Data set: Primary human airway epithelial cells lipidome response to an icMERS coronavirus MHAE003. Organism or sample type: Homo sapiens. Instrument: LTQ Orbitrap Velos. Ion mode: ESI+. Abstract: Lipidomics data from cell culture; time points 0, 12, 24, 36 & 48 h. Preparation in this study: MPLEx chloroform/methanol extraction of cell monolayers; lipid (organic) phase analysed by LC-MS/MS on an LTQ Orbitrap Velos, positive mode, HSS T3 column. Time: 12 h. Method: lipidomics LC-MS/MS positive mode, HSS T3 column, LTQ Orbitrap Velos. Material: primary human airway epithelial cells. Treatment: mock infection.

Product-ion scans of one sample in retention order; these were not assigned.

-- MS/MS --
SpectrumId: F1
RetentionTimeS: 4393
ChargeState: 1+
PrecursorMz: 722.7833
(338.6576 186)
(398.4741 66)
(494.8165 59)
(534.7794 78)
(561.9293 60)
(591.9659 71)
(592.9163 131)
(593.9276 78)
(594.9304 329)
(596.6583 154)
(605.1627 81)
(609.7570 157)
(610.8867 139)
(624.9784 133)
(625.9261 166)
(635.0538 55)
(652.9657 71)
(661.9214 80)
(662.8539 208)
(663.7690 83)
(664.7294 102)
(665.9681 124)
(666.9502 672)
(667.9440 222)
(677.2705 97)
(678.0430 73)
(679.0168 63)
(681.7831 58)
(686.9563 57)
(687.8356 63)
(694.9702 89)
(704.0076 215)
(705.0485 947)
(705.8055 999)
(706.7679 296)
(707.4468 79)

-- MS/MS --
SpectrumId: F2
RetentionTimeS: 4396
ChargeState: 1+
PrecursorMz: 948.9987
(593.7620 24)
(633.8883 51)
(647.0132 62)
(647.7979 999)
(648.8132 72)
(649.7843 527)
(650.7663 28)
(664.8607 35)
(675.9008 43)
(676.8438 29)
(677.9348 38)
(886.2513 44)
(892.0239 54)
(893.1731 99)
(896.2649 21)
(914.1935 84)
(930.2877 48)
(931.2172 162)
(932.1442 98)

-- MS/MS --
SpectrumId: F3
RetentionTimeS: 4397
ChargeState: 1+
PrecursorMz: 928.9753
(604.8306 21)
(617.9415 42)
(630.8345 30)
(645.8988 47)
(662.9662 26)
(854.1074 32)
(856.2247 25)
(858.1689 33)
(868.1561 24)
(869.1021 25)
(870.1357 54)
(872.2437 40)
(873.1750 189)
(874.1479 253)
(876.2380 21)
(884.2744 39)
(888.3423 20)
(894.1606 163)
(895.2748 96)
(896.2769 53)
(897.3264 23)
(898.1925 26)
(899.3229 30)
(901.3263 20)
(902.3842 43)
(911.2915 179)
(912.2180 999)
(913.1780 485)
(914.0376 30)

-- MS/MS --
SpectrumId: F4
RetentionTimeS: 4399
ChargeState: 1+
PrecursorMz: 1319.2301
(448.5276 129)
(473.2096 34)
(497.7715 233)
(583.7684 53)
(589.9537 66)
(601.7889 222)
(611.7133 38)
(668.0980 78)
(681.8611 135)
(694.8637 99)
(708.9730 122)
(714.8997 56)
(767.9862 175)
(788.4166 174)
(979.0676 129)
(1041.0955 92)
(1148.1530 247)
(1261.7705 63)
(1266.0842 221)
(1288.5701 93)
(1289.5873 147)
(1302.4645 999)
(1306.6066 129)

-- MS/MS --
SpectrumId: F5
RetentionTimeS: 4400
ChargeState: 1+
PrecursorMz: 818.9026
(268.3003 16)
(282.3159 10)
(294.3159 8)
(296.3316 53)
(297.3351 9)
(324.3629 22)
(352.3944 14)
(492.5501 7)
(506.5664 93)
(507.5692 30)
(510.5619 9)
(520.5821 11)
(534.5981 132)
(535.6009 46)
(538.5930 14)
(548.6140 25)
(549.6169 9)
(562.6295 325)
(563.6323 120)
(566.6241 33)
(567.6274 10)
(576.6443 7)
(590.6607 91)
(591.6641 34)
(594.6549 8)
(800.8967 145)
(801.8993 86)
(818.9059 999)

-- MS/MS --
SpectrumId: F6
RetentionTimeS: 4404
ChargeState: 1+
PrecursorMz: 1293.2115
(597.2423 21)
(652.8414 49)
(664.7783 24)
(666.8704 74)
(678.8734 48)
(680.7686 278)
(681.5479 61)
(682.5602 40)
(694.8815 40)
(706.9004 158)
(708.8787 999)
(709.9289 81)
(712.8652 26)
(715.8113 37)
(717.0245 47)
(734.8246 25)
(736.9965 26)
(799.8690 39)
(955.2124 24)
(956.1053 23)
(973.1992 21)
(1003.4764 34)
(1013.2675 54)
(1026.2333 32)
(1067.3942 36)
(1093.4999 48)
(1096.0397 65)
(1100.0710 21)
(1124.4148 41)
(1233.6652 57)
(1235.5659 50)
(1248.9973 33)
(1250.6785 23)
(1275.6339 197)
(1276.5096 64)

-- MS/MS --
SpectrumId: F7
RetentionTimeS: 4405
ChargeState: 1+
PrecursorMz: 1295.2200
(654.6655 49)
(655.8269 49)
(666.6813 50)
(680.8224 168)
(681.7971 64)
(682.9395 140)
(692.8730 222)
(695.2010 94)
(707.0150 169)
(708.8474 748)
(709.9225 535)
(710.8685 351)
(722.8788 82)
(734.9583 999)
(736.9333 458)
(763.0831 73)
(843.9438 84)
(961.3065 64)
(1043.0542 84)
(1044.1340 58)
(1055.3827 81)
(1059.4684 63)
(1065.4218 49)
(1069.4326 74)
(1081.3550 54)
(1083.3391 59)
(1110.2097 74)
(1161.5261 86)
(1182.5653 60)
(1201.6318 87)
(1235.6631 254)
(1236.6737 58)
(1265.5359 95)
(1276.7531 107)
(1277.7310 527)
(1278.7180 66)

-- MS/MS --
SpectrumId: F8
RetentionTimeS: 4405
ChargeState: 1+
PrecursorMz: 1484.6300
(352.3927 27)
(506.5641 37)
(507.5664 41)
(534.5989 32)
(535.5988 33)
(562.6289 82)
(563.6310 104)
(564.6356 29)
(590.6606 25)
(591.6651 26)
(664.7319 78)
(665.7360 121)
(666.7401 43)
(800.8915 28)
(801.8969 69)
(802.8984 35)
(818.9043 426)
(819.9069 999)
(820.9103 541)

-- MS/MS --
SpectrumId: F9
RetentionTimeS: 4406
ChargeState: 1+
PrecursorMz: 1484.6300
(664.9847 47)
(666.0037 49)
(819.2490 660)
(820.1810 999)
(821.1461 297)

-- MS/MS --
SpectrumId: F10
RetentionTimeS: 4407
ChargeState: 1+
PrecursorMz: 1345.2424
(339.1937 85)
(339.8302 64)
(353.8204 71)
(638.8684 74)
(665.0630 107)
(665.9703 469)
(667.0603 529)
(679.2083 441)
(680.0917 630)
(681.0947 999)
(682.1727 299)
(709.0646 103)
(736.7681 129)
(742.0956 140)
(742.9755 70)
(744.7236 100)
(757.0969 54)
(784.9928 264)
(786.7845 195)
(820.3193 90)
(923.8871 116)
(1057.6901 72)
(1079.5109 64)
(1083.6260 74)
(1107.4447 88)
(1189.4557 92)
(1196.2919 61)
(1233.8049 90)
(1272.2465 89)
(1284.7394 130)
(1290.9073 59)
(1299.6268 66)
(1308.6840 102)
(1313.8182 55)
(1326.5605 139)
(1327.7378 613)

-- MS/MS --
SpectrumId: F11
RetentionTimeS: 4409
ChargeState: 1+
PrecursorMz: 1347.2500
(306.2671 116)
(560.6492 56)
(614.9761 81)
(615.8508 110)
(629.8633 88)
(631.7643 151)
(668.2075 141)
(681.0068 187)
(682.1559 142)
(707.5067 98)
(725.8604 102)
(734.8693 373)
(736.8973 697)
(741.0972 148)
(743.6055 99)
(745.3794 100)
(762.9540 144)
(764.9387 272)
(783.1915 44)
(900.3718 84)
(999.5171 99)
(1008.1724 60)
(1031.5414 91)
(1033.8204 77)
(1119.5815 190)
(1215.5348 230)
(1230.7291 135)
(1246.6226 111)
(1263.8831 137)
(1269.4950 156)
(1281.3888 78)
(1288.0862 178)
(1311.6195 169)
(1315.6150 135)
(1328.8838 270)
(1329.7705 999)

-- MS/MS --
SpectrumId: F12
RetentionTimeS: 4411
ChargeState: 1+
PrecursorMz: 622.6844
(301.0810 264)
(356.6534 120)
(492.8389 159)
(534.9089 139)
(566.8066 54)
(576.9375 115)
(578.9156 701)
(604.1004 66)
(604.9456 999)
(605.9152 118)

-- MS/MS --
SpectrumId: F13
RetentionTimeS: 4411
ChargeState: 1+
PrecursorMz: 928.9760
(603.9243 24)
(617.9438 31)
(618.9941 24)
(644.0023 20)
(664.9297 21)
(869.2734 23)
(872.2700 88)
(873.2183 144)
(883.2887 33)
(887.3073 21)
(893.2494 23)
(894.3202 116)
(896.2559 31)
(897.2789 52)
(901.4402 20)
(910.4327 100)
(911.2421 630)
(912.2390 999)
(913.3400 26)

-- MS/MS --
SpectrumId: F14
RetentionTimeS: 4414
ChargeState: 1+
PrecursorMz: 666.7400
(648.0750 999)
(649.0742 87)

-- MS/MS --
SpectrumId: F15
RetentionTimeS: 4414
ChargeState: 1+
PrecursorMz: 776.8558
(216.2320 11)
(254.2841 12)
(268.2998 27)
(272.2947 128)
(282.3152 24)
(296.3309 57)
(300.3258 241)
(328.3575 7)
(356.3882 12)
(758.8467 34)
(776.8581 999)

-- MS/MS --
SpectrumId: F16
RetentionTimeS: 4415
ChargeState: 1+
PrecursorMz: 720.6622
(97.1014 143)
(101.9860 96)
(151.9821 91)
(182.1525 94)
(184.0731 999)
(338.3793 222)
(352.3943 159)
(354.3778 200)
(356.3888 663)
(368.3802 116)
(384.4178 493)
(396.4134 118)
(398.1525 112)
(405.0753 99)
(529.6855 113)
(538.3080 108)
(562.9824 114)
(592.6467 266)
(632.6639 230)
(666.7239 169)
(702.7888 205)

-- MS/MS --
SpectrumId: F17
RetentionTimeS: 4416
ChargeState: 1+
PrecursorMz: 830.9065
(193.2199 49)
(452.7186 21)
(494.7802 43)
(522.8256 35)
(550.8297 43)
(562.7833 40)
(574.7924 42)
(578.8022 23)
(592.7367 98)
(594.8976 20)
(606.8821 31)
(620.9868 29)
(662.8647 21)
(690.1262 21)
(690.9229 24)
(704.9668 30)
(716.9147 21)
(733.0240 377)
(747.0046 51)
(771.0848 51)
(772.1112 21)
(773.0631 136)
(774.0038 84)
(775.0469 90)
(781.2263 27)
(785.0795 27)
(789.1422 95)
(795.1907 70)
(796.1237 272)
(797.0066 20)
(799.1968 47)
(803.2892 28)
(812.1215 70)
(813.1348 999)
(814.1036 582)

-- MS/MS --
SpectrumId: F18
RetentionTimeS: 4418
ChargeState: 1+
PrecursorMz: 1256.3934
(620.8949 32)
(652.7948 58)
(653.8682 125)
(665.0082 63)
(666.9479 67)
(667.9229 90)
(669.9239 85)
(679.7385 33)
(680.9332 57)
(694.9226 737)
(695.8360 999)
(697.8585 60)
(709.8713 50)
(722.8228 67)
(723.9582 56)
(737.1238 38)
(779.9208 59)
(926.4354 38)
(1104.7209 36)
(1138.7391 35)
(1144.7152 40)
(1156.6885 53)
(1172.6387 32)
(1180.5867 32)
(1182.5431 139)
(1196.6329 369)
(1197.6083 52)
(1198.5835 75)
(1200.4846 140)
(1201.1656 35)
(1208.6835 41)
(1210.5236 41)
(1220.7019 42)
(1222.6246 37)
(1238.5892 312)
(1239.6677 123)

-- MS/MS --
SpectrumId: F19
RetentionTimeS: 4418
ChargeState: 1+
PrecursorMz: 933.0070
(217.2314 50)
(538.8644 34)
(575.6038 30)
(577.8905 38)
(578.8464 96)
(591.8279 29)
(592.9319 53)
(594.9037 84)
(603.5370 36)
(606.9464 113)
(607.8706 38)
(620.0002 31)
(631.7661 51)
(633.1465 30)
(633.8836 75)
(635.0176 48)
(635.9819 36)
(857.1989 55)
(858.2695 52)
(871.3577 47)
(872.2548 59)
(873.2111 76)
(875.1637 43)
(877.1721 49)
(877.9995 135)
(880.2654 127)
(886.3090 40)
(888.2782 35)
(897.2375 78)
(898.2572 599)
(899.2722 46)
(902.2933 34)
(914.3191 289)
(915.2574 849)
(916.2308 999)
(917.0956 44)

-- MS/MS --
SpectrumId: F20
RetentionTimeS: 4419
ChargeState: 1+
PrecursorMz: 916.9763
(243.2610 23)
(559.9573 22)
(574.9368 21)
(576.8820 22)
(592.8571 84)
(594.9096 21)
(632.9180 60)
(843.2815 48)
(857.1799 23)
(861.1790 23)
(864.2096 150)
(881.5767 150)
(882.2397 999)
(883.1796 62)
(885.3215 23)
(898.2305 170)
(899.2544 606)
(900.2838 369)

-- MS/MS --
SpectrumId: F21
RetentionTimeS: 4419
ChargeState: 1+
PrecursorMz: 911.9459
(267.2753 21)
(435.5114 32)
(449.6671 28)
(477.6671 22)
(491.7615 25)
(519.7604 27)
(522.8339 35)
(523.8555 21)
(561.8147 27)
(575.8370 25)
(617.8546 20)
(659.9281 41)
(666.0121 22)
(687.9171 21)
(702.0178 22)
(757.9633 23)
(786.0417 24)
(800.1366 40)
(810.2362 21)
(824.2710 30)
(828.2695 31)
(836.1364 25)
(838.2434 32)
(842.1627 35)
(852.1342 65)
(854.1689 104)
(856.1942 49)
(866.2148 66)
(870.3607 39)
(876.2375 93)
(882.3026 27)
(893.3041 117)
(894.2382 999)
(895.1375 63)

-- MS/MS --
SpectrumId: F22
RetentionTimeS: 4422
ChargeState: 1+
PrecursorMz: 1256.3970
(529.7810 24)
(594.8342 593)
(595.8638 27)
(609.0297 83)
(622.8769 29)
(637.1182 49)
(650.9988 148)
(653.7662 83)
(664.9681 999)
(667.7637 39)
(679.0341 21)
(681.8336 48)
(682.8141 51)
(696.0348 102)
(696.8705 25)
(697.8351 89)
(709.8146 24)
(710.8826 40)
(726.2064 24)
(784.2120 21)
(864.4270 25)
(865.9924 42)
(922.8938 29)
(963.4874 26)
(1142.6312 28)
(1148.9915 23)
(1162.7778 33)
(1197.7451 26)
(1198.6324 121)
(1199.5942 23)
(1200.7136 54)
(1202.4529 65)
(1222.8485 37)
(1227.3718 22)
(1240.6270 192)
(1247.8789 47)

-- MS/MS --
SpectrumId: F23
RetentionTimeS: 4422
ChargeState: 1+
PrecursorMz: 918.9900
(323.3764 22)
(550.8627 37)
(563.7439 48)
(578.1854 22)
(578.8908 31)
(590.8844 30)
(591.9114 21)
(592.8405 27)
(593.8240 35)
(594.9445 91)
(595.9174 53)
(606.9379 39)
(618.9141 27)
(619.8473 42)
(634.1449 21)
(634.9675 25)
(645.8340 34)
(650.9084 66)
(651.9999 37)
(667.5500 27)
(807.1086 29)
(845.2466 28)
(856.1952 29)
(858.1101 46)
(859.0674 35)
(863.2393 52)
(866.2155 158)
(884.1685 999)
(885.1083 34)
(900.2450 162)
(901.2014 409)
(902.2572 673)

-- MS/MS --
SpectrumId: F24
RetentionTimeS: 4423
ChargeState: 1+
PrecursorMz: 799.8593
(365.4150 30)
(393.6881 55)
(445.6982 31)
(475.7612 34)
(477.7703 71)
(491.6688 83)
(505.6149 113)
(517.7738 65)
(519.8146 89)
(530.9435 29)
(533.8828 90)
(547.7122 132)
(558.7570 79)
(559.8284 93)
(561.8480 82)
(575.8816 92)
(589.8273 79)
(603.8700 114)
(617.9186 105)
(631.8749 136)
(645.9250 115)
(660.0167 113)
(667.0277 126)
(667.9966 240)
(669.0326 473)
(674.0697 142)
(687.9675 90)
(702.1179 55)
(715.9875 132)
(730.0610 88)
(740.0168 41)
(742.0626 71)
(744.1628 94)
(770.1448 42)
(782.0930 999)
(783.0947 93)

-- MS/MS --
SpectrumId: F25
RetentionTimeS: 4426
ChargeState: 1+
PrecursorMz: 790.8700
(184.1996 26)
(534.8659 89)
(535.8966 42)
(552.8918 25)
(592.9196 999)
(593.7318 40)
(605.8018 173)
(714.8864 25)
(731.0413 35)
(732.9124 31)
(745.0854 30)
(747.1213 27)
(755.0526 22)
(756.1099 27)
(772.2340 183)
(773.0691 697)
(774.0472 388)
(774.7344 21)

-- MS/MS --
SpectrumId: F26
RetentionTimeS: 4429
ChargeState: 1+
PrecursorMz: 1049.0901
(95.0859 39)
(97.1013 22)
(109.1009 35)
(113.0601 25)
(123.1172 22)
(131.0700 86)
(137.1321 28)
(517.3923 28)
(629.5228 71)
(880.7730 86)
(935.8345 144)
(936.8373 999)
(991.8981 44)
(992.8982 515)
(1031.0288 25)
(1049.0944 482)

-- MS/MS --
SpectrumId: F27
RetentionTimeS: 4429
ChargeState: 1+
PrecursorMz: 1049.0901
(629.7885 40)
(936.4767 35)
(937.1960 114)
(948.3660 21)
(992.2095 80)
(993.1759 999)
(994.0327 31)
(1030.4706 26)
(1031.3561 60)

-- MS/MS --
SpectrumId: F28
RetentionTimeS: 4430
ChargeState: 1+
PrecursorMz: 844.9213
(532.7819 113)
(576.8915 77)
(588.8616 142)
(590.8630 144)
(594.8659 79)
(608.9509 434)
(659.8344 116)
(747.0354 100)
(809.1583 74)
(810.3018 82)
(827.1476 999)
(828.1943 569)

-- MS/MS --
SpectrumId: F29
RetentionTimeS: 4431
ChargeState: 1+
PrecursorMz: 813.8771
(184.0837 74)
(267.2880 34)
(435.6596 55)
(463.7167 41)
(491.6839 76)
(505.7224 91)
(519.7263 61)
(531.7656 26)
(533.7313 78)
(545.8156 31)
(547.8453 64)
(561.8723 79)
(575.7780 91)
(589.8479 94)
(603.2299 23)
(603.8657 98)
(617.8208 86)
(631.8012 105)
(645.8792 101)
(659.9240 83)
(673.8967 77)
(687.9697 96)
(701.9506 81)
(712.0767 21)
(715.9855 132)
(730.0592 97)
(737.8560 23)
(739.9918 33)
(744.0377 99)
(755.9962 120)
(757.9935 176)
(770.1125 25)
(772.0637 45)
(778.0419 53)
(796.0334 999)
(797.0370 47)

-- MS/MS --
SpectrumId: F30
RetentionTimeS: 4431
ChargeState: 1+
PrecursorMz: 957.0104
(618.9791 28)
(620.8796 28)
(646.9525 25)
(674.0059 22)
(674.8249 27)
(856.2617 23)
(898.1875 62)
(899.2047 30)
(900.2194 44)
(901.2804 48)
(902.1909 94)
(912.4117 34)
(913.3062 29)
(914.2408 29)
(915.2068 30)
(921.3812 45)
(922.2980 82)
(923.2021 47)
(925.3420 25)
(926.3599 26)
(927.3627 22)
(929.3666 40)
(930.4292 24)
(939.2822 290)
(940.2928 999)
(941.2542 334)
(942.3477 25)
